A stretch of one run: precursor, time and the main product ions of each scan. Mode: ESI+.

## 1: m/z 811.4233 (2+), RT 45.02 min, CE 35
736.596 = 1000, 680.050 = 496, 1164.557 = 172, 722.661 = 126, 737.637 = 125, 666.070 = 118, 788.582 = 104, 1165.579 = 103, 787.867 = 95, 1221.576 = 81

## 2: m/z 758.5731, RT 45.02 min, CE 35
740.493 = 1000, 496.407 = 857, 721.501 = 817, 478.094 = 744, 502.354 = 605, 466.367 = 586, 739.642 = 546, 573.393 = 516, 513.614 = 332, 503.071 = 281

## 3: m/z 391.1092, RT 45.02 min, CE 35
298.879 = 1000, 372.350 = 955, 373.369 = 595, 165.039 = 280, 241.226 = 247, 376.177 = 208, 374.713 = 204, 341.356 = 171, 233.178 = 166, 181.957 = 162

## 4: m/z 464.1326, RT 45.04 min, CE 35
195.015 = 1000, 209.162 = 559, 445.899 = 394, 445.297 = 310, 193.986 = 290, 446.511 = 286, 208.100 = 274, 193.061 = 187, 297.770 = 154, 192.038 = 148

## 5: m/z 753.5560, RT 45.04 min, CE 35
735.262 = 1000, 717.567 = 388, 485.014 = 286, 477.368 = 258, 313.283 = 257, 675.231 = 203, 335.227 = 170, 706.780 = 165, 558.170 = 154, 573.511 = 148

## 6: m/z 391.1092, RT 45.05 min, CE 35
372.446 = 1000, 309.326 = 493, 373.076 = 419, 299.052 = 405, 151.084 = 368, 355.389 = 352, 335.245 = 343, 374.983 = 287, 317.363 = 277, 164.133 = 246

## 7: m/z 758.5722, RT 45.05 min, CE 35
502.320 = 1000, 478.518 = 449, 592.424 = 221, 739.406 = 180, 496.397 = 170, 518.023 = 170, 740.469 = 122, 720.797 = 118, 741.927 = 115, 374.235 = 111

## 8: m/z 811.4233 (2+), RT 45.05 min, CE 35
736.610 = 1000, 680.080 = 470, 737.538 = 177, 788.146 = 174, 1164.611 = 148, 681.013 = 87, 1165.593 = 84, 722.368 = 81, 723.060 = 78, 666.485 = 71

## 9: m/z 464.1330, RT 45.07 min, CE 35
209.024 = 1000, 195.183 = 748, 445.540 = 644, 207.147 = 211, 193.167 = 202, 211.140 = 188, 324.261 = 171, 197.097 = 166, 375.264 = 165, 293.057 = 142

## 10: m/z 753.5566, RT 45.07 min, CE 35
735.266 = 1000, 699.506 = 482, 717.390 = 404, 675.365 = 191, 495.930 = 161, 479.325 = 137, 313.239 = 132, 405.249 = 132, 657.463 = 125, 612.663 = 119

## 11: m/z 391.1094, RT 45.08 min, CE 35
299.054 = 1000, 373.273 = 888, 372.327 = 576, 341.137 = 380, 297.163 = 302, 297.893 = 266, 363.271 = 258, 382.197 = 218, 349.298 = 211, 376.092 = 188

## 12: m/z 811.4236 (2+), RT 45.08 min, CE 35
736.303 = 1000, 737.024 = 965, 679.854 = 512, 680.538 = 399, 788.100 = 266, 1164.546 = 232, 666.032 = 222, 722.576 = 212, 1165.539 = 173, 793.166 = 140

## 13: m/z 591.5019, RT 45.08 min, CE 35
573.378 = 1000, 313.291 = 756, 335.255 = 582, 261.278 = 247, 317.331 = 226, 576.071 = 187, 575.008 = 165, 443.057 = 98, 243.300 = 86, 577.154 = 51

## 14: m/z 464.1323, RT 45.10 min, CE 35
445.349 = 1000, 195.120 = 829, 209.078 = 580, 193.068 = 450, 446.330 = 328, 194.136 = 303, 208.102 = 298, 448.730 = 195, 226.973 = 178, 177.127 = 161

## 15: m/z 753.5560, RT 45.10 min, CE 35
735.618 = 1000, 717.538 = 710, 699.046 = 672, 461.362 = 605, 675.447 = 521, 478.988 = 487, 735.002 = 478, 369.165 = 408, 699.670 = 355, 657.342 = 315

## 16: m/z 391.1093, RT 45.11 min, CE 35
372.255 = 1000, 375.183 = 448, 376.109 = 410, 298.249 = 319, 341.178 = 283, 165.198 = 194, 381.654 = 189, 299.161 = 184, 283.306 = 166, 248.154 = 151

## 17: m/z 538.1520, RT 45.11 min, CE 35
520.257 = 1000, 519.320 = 842, 521.290 = 593, 439.228 = 381, 313.181 = 372, 488.541 = 362, 299.303 = 313, 467.129 = 266, 383.469 = 264, 364.363 = 257

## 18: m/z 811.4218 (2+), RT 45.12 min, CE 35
736.593 = 1000, 680.523 = 321, 679.814 = 261, 737.521 = 205, 788.075 = 171, 1164.582 = 170, 666.109 = 120, 722.592 = 118, 1165.605 = 94, 1065.493 = 84

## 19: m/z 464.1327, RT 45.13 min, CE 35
195.117 = 1000, 208.984 = 737, 194.013 = 422, 445.421 = 422, 193.046 = 269, 210.121 = 165, 446.129 = 156, 387.365 = 138, 265.957 = 124, 371.891 = 116

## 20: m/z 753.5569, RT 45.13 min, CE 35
735.594 = 1000, 717.502 = 612, 734.896 = 342, 699.321 = 338, 736.434 = 323, 479.339 = 288, 313.358 = 234, 461.269 = 226, 485.353 = 219, 335.233 = 182

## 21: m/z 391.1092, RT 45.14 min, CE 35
298.971 = 1000, 372.414 = 438, 373.236 = 432, 341.228 = 406, 165.159 = 296, 164.131 = 246, 374.818 = 234, 282.940 = 204, 346.766 = 196, 225.126 = 194

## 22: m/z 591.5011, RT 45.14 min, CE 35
573.374 = 1000, 313.295 = 761, 335.240 = 623, 261.237 = 299, 317.388 = 214, 574.994 = 158, 442.960 = 116, 575.998 = 116, 577.063 = 56

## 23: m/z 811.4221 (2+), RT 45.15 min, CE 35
736.646 = 1000, 680.516 = 302, 679.801 = 279, 1164.592 = 172, 722.624 = 150, 737.559 = 139, 788.534 = 128, 666.071 = 119, 787.856 = 91, 1165.594 = 87

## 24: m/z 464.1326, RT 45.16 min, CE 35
194.977 = 1000, 209.150 = 647, 193.981 = 364, 207.996 = 202, 336.245 = 168, 193.054 = 163, 227.024 = 137, 225.136 = 126, 427.405 = 118, 211.065 = 113

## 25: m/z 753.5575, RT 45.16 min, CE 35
735.365 = 1000, 717.435 = 433, 479.454 = 274, 699.351 = 265, 736.505 = 210, 675.139 = 182, 369.162 = 140, 461.411 = 122, 590.346 = 119, 477.354 = 110

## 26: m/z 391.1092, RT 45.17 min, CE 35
298.916 = 1000, 377.175 = 785, 251.200 = 768, 309.044 = 743, 341.160 = 664, 348.256 = 596, 373.462 = 489, 283.081 = 484, 363.361 = 458, 272.147 = 448

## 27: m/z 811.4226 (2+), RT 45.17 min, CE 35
736.588 = 1000, 680.122 = 542, 737.585 = 237, 788.152 = 223, 1164.557 = 156, 723.133 = 142, 681.063 = 111, 1165.573 = 95, 665.863 = 82, 666.595 = 77

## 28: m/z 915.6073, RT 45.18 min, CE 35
833.975 = 1000, 777.039 = 944, 869.211 = 913, 487.291 = 625, 377.195 = 599, 769.550 = 521, 753.513 = 467, 887.315 = 458, 613.305 = 370, 459.427 = 319

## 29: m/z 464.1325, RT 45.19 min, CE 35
195.149 = 1000, 209.119 = 446, 445.361 = 336, 446.223 = 262, 427.207 = 194, 193.152 = 173, 193.864 = 130, 336.257 = 124, 282.133 = 117, 291.261 = 107

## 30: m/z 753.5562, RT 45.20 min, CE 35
735.426 = 1000, 675.268 = 381, 497.304 = 291, 442.918 = 287, 717.550 = 286, 591.261 = 248, 313.335 = 214, 637.690 = 211, 734.810 = 195, 501.103 = 171

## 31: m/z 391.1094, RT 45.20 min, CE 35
298.931 = 1000, 341.231 = 613, 373.043 = 577, 372.261 = 575, 375.874 = 411, 165.142 = 320, 377.345 = 237, 267.160 = 209, 335.210 = 196, 283.309 = 192

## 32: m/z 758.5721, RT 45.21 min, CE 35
502.404 = 1000, 740.631 = 979, 496.418 = 839, 478.341 = 646, 520.106 = 343, 561.477 = 220, 499.334 = 212, 742.455 = 203, 311.201 = 202, 573.853 = 189

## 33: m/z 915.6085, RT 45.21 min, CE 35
575.255 = 1000, 620.444 = 847, 637.311 = 580, 906.311 = 569, 519.005 = 437, 892.470 = 393, 869.046 = 389, 838.564 = 382, 897.552 = 376, 825.042 = 359

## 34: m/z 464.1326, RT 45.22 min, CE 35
209.085 = 1000, 195.139 = 848, 445.542 = 705, 208.068 = 369, 207.116 = 306, 226.964 = 232, 371.917 = 203, 427.368 = 189, 211.046 = 182, 359.170 = 176

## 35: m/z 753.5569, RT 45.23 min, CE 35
735.467 = 1000, 717.438 = 564, 734.781 = 313, 699.420 = 290, 484.893 = 200, 461.033 = 198, 675.527 = 194, 497.212 = 193, 736.679 = 148, 590.871 = 140

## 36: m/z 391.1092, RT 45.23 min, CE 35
299.030 = 1000, 372.349 = 788, 373.213 = 511, 296.973 = 484, 375.947 = 440, 341.407 = 388, 283.159 = 299, 164.961 = 233, 223.233 = 232, 349.412 = 224

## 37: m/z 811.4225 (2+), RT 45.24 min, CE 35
736.590 = 1000, 680.065 = 507, 1164.554 = 174, 737.493 = 174, 788.141 = 171, 666.052 = 112, 1165.529 = 97, 722.462 = 85, 723.244 = 73, 680.896 = 71

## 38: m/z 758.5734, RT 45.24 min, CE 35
502.340 = 1000, 489.737 = 358, 496.337 = 311, 741.706 = 292, 478.468 = 234, 517.735 = 232, 520.181 = 212, 469.070 = 206, 740.602 = 187, 461.401 = 183

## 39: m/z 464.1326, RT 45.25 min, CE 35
445.748 = 1000, 209.134 = 795, 194.985 = 674, 194.058 = 429, 208.073 = 355, 371.907 = 315, 449.280 = 217, 211.037 = 142, 268.262 = 140, 297.994 = 126

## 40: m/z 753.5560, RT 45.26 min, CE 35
735.369 = 1000, 717.429 = 268, 313.299 = 267, 485.438 = 252, 657.463 = 197, 699.430 = 190, 675.429 = 161, 499.416 = 143, 405.114 = 127, 369.175 = 120

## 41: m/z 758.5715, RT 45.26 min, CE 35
496.539 = 1000, 502.447 = 956, 740.423 = 384, 478.349 = 344, 586.414 = 314, 748.943 = 285, 369.319 = 281, 254.069 = 277, 709.760 = 253, 520.288 = 242

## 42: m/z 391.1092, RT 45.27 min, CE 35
375.164 = 1000, 299.187 = 806, 358.331 = 789, 373.375 = 773, 372.436 = 728, 165.123 = 726, 376.174 = 488, 292.302 = 408, 359.320 = 392, 374.411 = 357

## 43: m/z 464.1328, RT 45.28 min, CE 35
209.122 = 1000, 195.134 = 598, 445.258 = 538, 207.968 = 358, 446.501 = 327, 211.151 = 263, 445.898 = 247, 224.099 = 204, 260.830 = 189, 371.397 = 146

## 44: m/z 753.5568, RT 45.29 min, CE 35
735.433 = 1000, 699.501 = 288, 461.308 = 155, 675.276 = 143, 387.149 = 124, 689.218 = 120, 657.389 = 116, 633.276 = 102, 731.867 = 101, 736.613 = 99

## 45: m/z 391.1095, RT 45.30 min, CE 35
373.210 = 1000, 372.356 = 651, 299.104 = 605, 279.148 = 323, 148.937 = 305, 376.007 = 293, 316.265 = 258, 362.171 = 249, 375.031 = 216, 151.161 = 205

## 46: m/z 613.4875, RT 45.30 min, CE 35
595.452 = 1000, 521.530 = 437, 539.457 = 248, 503.468 = 214, 448.288 = 124, 337.380 = 101, 335.357 = 98, 489.435 = 93, 515.433 = 89, 577.481 = 85

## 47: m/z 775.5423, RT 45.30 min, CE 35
613.609 = 1000, 757.385 = 487, 739.466 = 191, 721.446 = 122, 701.912 = 104, 469.256 = 100, 612.946 = 81, 631.229 = 71, 679.460 = 67, 703.529 = 55

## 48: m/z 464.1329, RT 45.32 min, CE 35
195.117 = 1000, 445.468 = 794, 209.102 = 761, 208.028 = 363, 194.082 = 278, 417.310 = 244, 446.181 = 190, 223.193 = 172, 420.107 = 169, 449.002 = 158

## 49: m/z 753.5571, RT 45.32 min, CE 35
735.346 = 1000, 313.294 = 354, 699.361 = 326, 497.263 = 190, 317.244 = 188, 485.469 = 186, 484.792 = 146, 717.616 = 144, 335.383 = 123, 716.952 = 111

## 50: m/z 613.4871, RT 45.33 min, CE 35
595.535 = 1000, 521.429 = 415, 539.433 = 347, 503.389 = 254, 335.374 = 141, 594.893 = 136, 517.418 = 112, 337.379 = 112, 543.353 = 99, 557.505 = 97

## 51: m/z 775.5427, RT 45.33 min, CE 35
613.420 = 1000, 757.318 = 466, 739.469 = 313, 721.475 = 199, 611.566 = 147, 469.576 = 114, 461.380 = 113, 479.263 = 98, 701.704 = 76, 312.159 = 73

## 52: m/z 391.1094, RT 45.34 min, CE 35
372.401 = 1000, 373.167 = 741, 298.989 = 704, 355.299 = 384, 375.984 = 349, 374.808 = 346, 362.435 = 313, 341.345 = 300, 137.122 = 219, 300.227 = 183

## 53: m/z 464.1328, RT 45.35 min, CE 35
209.086 = 1000, 194.245 = 765, 195.140 = 619, 445.847 = 610, 297.757 = 292, 193.197 = 286, 208.068 = 198, 377.230 = 192, 390.656 = 140, 321.986 = 128

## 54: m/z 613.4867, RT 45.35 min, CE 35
595.449 = 1000, 521.431 = 427, 539.567 = 231, 503.503 = 202, 448.027 = 152, 335.394 = 116, 489.359 = 109, 557.422 = 105, 337.400 = 104, 577.448 = 99

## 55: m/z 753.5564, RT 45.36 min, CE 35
735.487 = 1000, 675.417 = 394, 484.958 = 385, 699.511 = 342, 717.495 = 317, 591.347 = 263, 405.303 = 190, 736.283 = 175, 633.498 = 168, 497.271 = 168

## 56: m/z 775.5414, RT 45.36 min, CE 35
613.384 = 1000, 757.404 = 701, 739.106 = 236, 721.391 = 223, 469.176 = 128, 739.739 = 120, 697.280 = 119, 595.586 = 96, 611.521 = 80, 679.107 = 69

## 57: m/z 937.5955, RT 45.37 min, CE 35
681.379 = 1000, 659.423 = 591, 775.562 = 110, 519.328 = 93, 682.453 = 78, 497.470 = 72, 660.488 = 64

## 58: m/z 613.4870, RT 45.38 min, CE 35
595.465 = 1000, 521.428 = 456, 539.541 = 291, 503.441 = 258, 335.308 = 135, 337.347 = 130, 543.430 = 104, 489.264 = 92, 557.467 = 92, 529.365 = 90

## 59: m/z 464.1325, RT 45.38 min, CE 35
195.024 = 1000, 209.099 = 604, 208.112 = 473, 446.785 = 312, 194.157 = 254, 371.320 = 247, 195.863 = 190, 193.165 = 170, 445.359 = 163, 343.144 = 142

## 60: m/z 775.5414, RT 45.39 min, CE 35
613.506 = 1000, 757.366 = 442, 739.536 = 273, 721.462 = 169, 645.326 = 115, 611.302 = 115, 756.709 = 104, 701.844 = 90, 679.612 = 72, 469.553 = 71

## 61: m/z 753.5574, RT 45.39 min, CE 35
735.475 = 1000, 485.086 = 684, 699.627 = 586, 313.309 = 389, 553.597 = 324, 717.463 = 295, 675.172 = 200, 461.394 = 200, 657.567 = 167, 736.774 = 135

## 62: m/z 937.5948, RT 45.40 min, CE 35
681.334 = 1000, 659.390 = 667, 775.445 = 114, 682.376 = 82, 519.412 = 72, 497.325 = 65, 660.470 = 42

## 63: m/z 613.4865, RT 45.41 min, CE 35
595.502 = 1000, 521.473 = 469, 539.509 = 249, 503.387 = 179, 335.309 = 116, 337.317 = 101, 529.516 = 96, 557.521 = 90, 489.458 = 90, 577.500 = 76

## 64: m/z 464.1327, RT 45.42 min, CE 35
195.099 = 1000, 209.104 = 586, 193.117 = 268, 194.044 = 265, 207.061 = 155, 427.372 = 148, 266.711 = 136, 226.222 = 133, 307.375 = 127, 207.978 = 125

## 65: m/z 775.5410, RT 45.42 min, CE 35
613.631 = 1000, 757.345 = 570, 739.521 = 222, 721.569 = 177, 612.947 = 171, 611.511 = 133, 703.383 = 105, 679.514 = 69, 697.160 = 59, 595.436 = 55

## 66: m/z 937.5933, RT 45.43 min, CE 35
681.360 = 1000, 659.420 = 637, 775.598 = 134, 682.368 = 86, 519.408 = 69, 497.371 = 63, 660.526 = 58, 405.162 = 42

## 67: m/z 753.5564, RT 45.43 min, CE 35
735.374 = 1000, 717.565 = 281, 313.320 = 260, 484.669 = 260, 699.463 = 238, 675.524 = 217, 657.472 = 167, 485.483 = 128, 479.358 = 107, 655.752 = 101

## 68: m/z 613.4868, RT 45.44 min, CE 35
595.453 = 1000, 521.463 = 428, 539.526 = 271, 503.386 = 241, 335.337 = 104, 489.426 = 99, 543.528 = 89, 557.483 = 88, 577.524 = 74, 475.473 = 69

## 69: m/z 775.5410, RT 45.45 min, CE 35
613.576 = 1000, 757.515 = 365, 739.287 = 218, 721.474 = 165, 756.775 = 140, 701.905 = 80, 479.301 = 77, 753.685 = 58, 583.388 = 44, 557.392 = 43

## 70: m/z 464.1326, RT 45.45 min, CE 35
195.169 = 1000, 209.147 = 998, 445.401 = 915, 193.146 = 283, 225.803 = 251, 194.159 = 239, 211.013 = 198, 227.100 = 170, 192.181 = 139, 446.468 = 137

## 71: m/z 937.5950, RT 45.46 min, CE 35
681.347 = 1000, 659.358 = 620, 775.454 = 136, 519.401 = 88, 497.318 = 74, 682.468 = 64

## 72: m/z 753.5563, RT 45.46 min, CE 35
735.216 = 1000, 699.773 = 281, 717.491 = 249, 579.242 = 208, 313.340 = 187, 485.126 = 187, 497.288 = 179, 675.481 = 155, 478.876 = 145, 477.320 = 131

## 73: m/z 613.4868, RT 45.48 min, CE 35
595.461 = 1000, 521.526 = 435, 503.492 = 254, 539.365 = 253, 489.433 = 130, 335.234 = 107, 337.375 = 95, 577.609 = 94, 557.451 = 94, 529.423 = 91

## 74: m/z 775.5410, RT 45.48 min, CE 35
613.523 = 1000, 757.484 = 331, 739.483 = 229, 721.551 = 177, 703.637 = 54, 679.390 = 52, 756.663 = 51, 697.482 = 48

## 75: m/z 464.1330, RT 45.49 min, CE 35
195.159 = 1000, 209.201 = 742, 445.299 = 601, 446.410 = 418, 208.265 = 395, 227.053 = 357, 193.061 = 350, 207.045 = 283, 417.778 = 205, 211.141 = 189

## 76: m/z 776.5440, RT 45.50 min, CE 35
613.582 = 1000, 614.549 = 733, 612.951 = 408, 740.548 = 399, 757.453 = 385, 739.734 = 372, 758.433 = 369, 281.077 = 345, 701.909 = 219, 503.189 = 216

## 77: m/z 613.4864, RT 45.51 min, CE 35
595.458 = 1000, 521.476 = 447, 539.450 = 283, 503.528 = 216, 335.363 = 122, 337.363 = 118, 577.400 = 117, 489.396 = 89, 543.464 = 81, 529.439 = 81

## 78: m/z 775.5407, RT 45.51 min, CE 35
613.513 = 1000, 757.474 = 379, 721.439 = 266, 739.310 = 199, 756.693 = 113, 611.548 = 69, 703.484 = 63, 655.234 = 57, 461.353 = 51, 469.534 = 49

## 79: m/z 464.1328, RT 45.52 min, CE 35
195.045 = 1000, 209.125 = 882, 445.285 = 764, 194.117 = 423, 446.087 = 379, 371.733 = 289, 208.094 = 216, 193.044 = 208, 211.090 = 203, 226.996 = 118

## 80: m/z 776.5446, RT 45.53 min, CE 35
613.530 = 1000, 614.570 = 616, 502.837 = 390, 281.142 = 331, 757.651 = 289, 429.121 = 274, 740.703 = 247, 370.952 = 230, 355.063 = 197, 488.361 = 196

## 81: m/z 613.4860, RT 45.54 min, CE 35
595.471 = 1000, 521.443 = 423, 539.520 = 253, 503.493 = 228, 337.275 = 127, 335.355 = 111, 557.539 = 105, 489.362 = 105, 529.448 = 87, 577.467 = 84

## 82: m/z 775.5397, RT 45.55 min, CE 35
613.562 = 1000, 757.286 = 422, 739.395 = 312, 721.415 = 170, 703.229 = 97, 405.273 = 68, 697.415 = 61, 679.548 = 57, 655.565 = 57, 611.142 = 51

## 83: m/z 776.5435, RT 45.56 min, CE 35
614.497 = 1000, 613.510 = 806, 739.881 = 590, 281.127 = 469, 740.715 = 433, 488.235 = 425, 758.417 = 402, 502.842 = 282, 429.064 = 225, 757.276 = 206

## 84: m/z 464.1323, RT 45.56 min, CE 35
195.123 = 1000, 209.185 = 753, 445.368 = 712, 446.447 = 610, 194.149 = 396, 193.135 = 352, 208.051 = 258, 207.086 = 232, 227.132 = 209, 449.033 = 145

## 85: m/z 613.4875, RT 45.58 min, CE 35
595.515 = 1000, 521.404 = 380, 539.472 = 245, 503.411 = 199, 489.319 = 128, 335.326 = 99, 337.335 = 98, 543.502 = 95, 529.462 = 76, 577.602 = 75

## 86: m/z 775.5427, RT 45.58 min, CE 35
613.542 = 1000, 757.334 = 447, 739.539 = 200, 721.532 = 98, 703.505 = 73, 655.559 = 68, 697.296 = 57, 679.662 = 55, 611.472 = 49, 595.479 = 42

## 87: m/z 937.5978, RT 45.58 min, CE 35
681.382 = 1000, 659.359 = 550, 775.719 = 94, 519.467 = 91, 682.366 = 84, 660.359 = 57, 497.395 = 46, 856.463 = 40

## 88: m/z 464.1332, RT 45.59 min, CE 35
195.162 = 1000, 209.133 = 727, 445.410 = 557, 194.067 = 536, 208.177 = 447, 192.981 = 390, 227.134 = 362, 207.054 = 170, 342.272 = 137, 385.249 = 119

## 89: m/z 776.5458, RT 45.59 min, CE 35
613.465 = 1000, 614.423 = 702, 757.486 = 353, 488.317 = 326, 758.577 = 228, 740.403 = 192, 702.051 = 185, 739.484 = 176, 502.794 = 150, 281.197 = 128

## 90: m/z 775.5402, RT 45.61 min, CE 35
613.506 = 1000, 757.459 = 321, 739.590 = 227, 721.582 = 181, 703.572 = 70, 697.502 = 58, 679.474 = 55, 738.969 = 51, 461.287 = 47, 611.559 = 46

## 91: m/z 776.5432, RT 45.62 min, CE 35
613.472 = 1000, 614.585 = 386, 740.328 = 239, 739.398 = 229, 757.378 = 201, 758.622 = 145, 702.226 = 129, 281.012 = 124, 721.615 = 115, 488.380 = 99

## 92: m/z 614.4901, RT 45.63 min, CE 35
595.479 = 1000, 596.496 = 533, 521.470 = 492, 503.432 = 271, 539.416 = 261, 522.536 = 250, 489.438 = 132, 540.487 = 122, 557.404 = 119, 529.521 = 110

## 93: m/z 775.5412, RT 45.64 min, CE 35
613.557 = 1000, 757.537 = 316, 739.580 = 216, 721.450 = 133, 703.369 = 81, 756.900 = 75, 697.455 = 65, 611.498 = 52, 655.482 = 49

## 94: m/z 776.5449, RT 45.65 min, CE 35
613.661 = 1000, 614.679 = 848, 758.486 = 381, 740.611 = 244, 757.387 = 232, 702.002 = 229, 488.357 = 145, 612.961 = 135, 739.475 = 129, 502.943 = 127

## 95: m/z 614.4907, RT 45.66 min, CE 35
595.426 = 1000, 521.408 = 510, 596.436 = 376, 539.445 = 255, 503.439 = 228, 522.551 = 189, 489.377 = 123, 337.284 = 108, 577.548 = 105, 540.546 = 102

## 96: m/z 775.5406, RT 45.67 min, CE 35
613.453 = 1000, 757.515 = 338, 739.331 = 159, 721.475 = 140, 697.408 = 58, 703.492 = 56

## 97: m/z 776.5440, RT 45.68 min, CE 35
613.417 = 1000, 614.517 = 464, 739.487 = 190, 757.435 = 167, 488.282 = 132, 721.446 = 131, 611.427 = 102, 702.000 = 93, 740.570 = 84, 758.437 = 83

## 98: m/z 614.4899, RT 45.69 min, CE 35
595.460 = 1000, 521.445 = 473, 596.451 = 443, 539.418 = 263, 503.382 = 200, 522.495 = 163, 489.464 = 120, 335.233 = 115, 540.467 = 105, 557.401 = 74

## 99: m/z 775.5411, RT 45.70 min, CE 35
613.654 = 1000, 757.328 = 504, 739.533 = 218, 721.557 = 168, 697.302 = 112, 612.983 = 89, 703.548 = 76, 679.624 = 64, 637.391 = 62, 611.566 = 60

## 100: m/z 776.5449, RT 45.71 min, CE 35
613.532 = 1000, 614.612 = 890, 740.524 = 349, 757.594 = 276, 758.510 = 196, 701.866 = 130, 445.019 = 105, 702.580 = 104, 721.524 = 100, 428.949 = 96

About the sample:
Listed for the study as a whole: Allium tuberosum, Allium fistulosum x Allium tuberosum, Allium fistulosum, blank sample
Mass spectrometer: LTQ-FT (Thermo Fisher Scientific)
Sample: organism: Allium tuberosum; cultivar: Kinumidori; tissue: leaf
Study: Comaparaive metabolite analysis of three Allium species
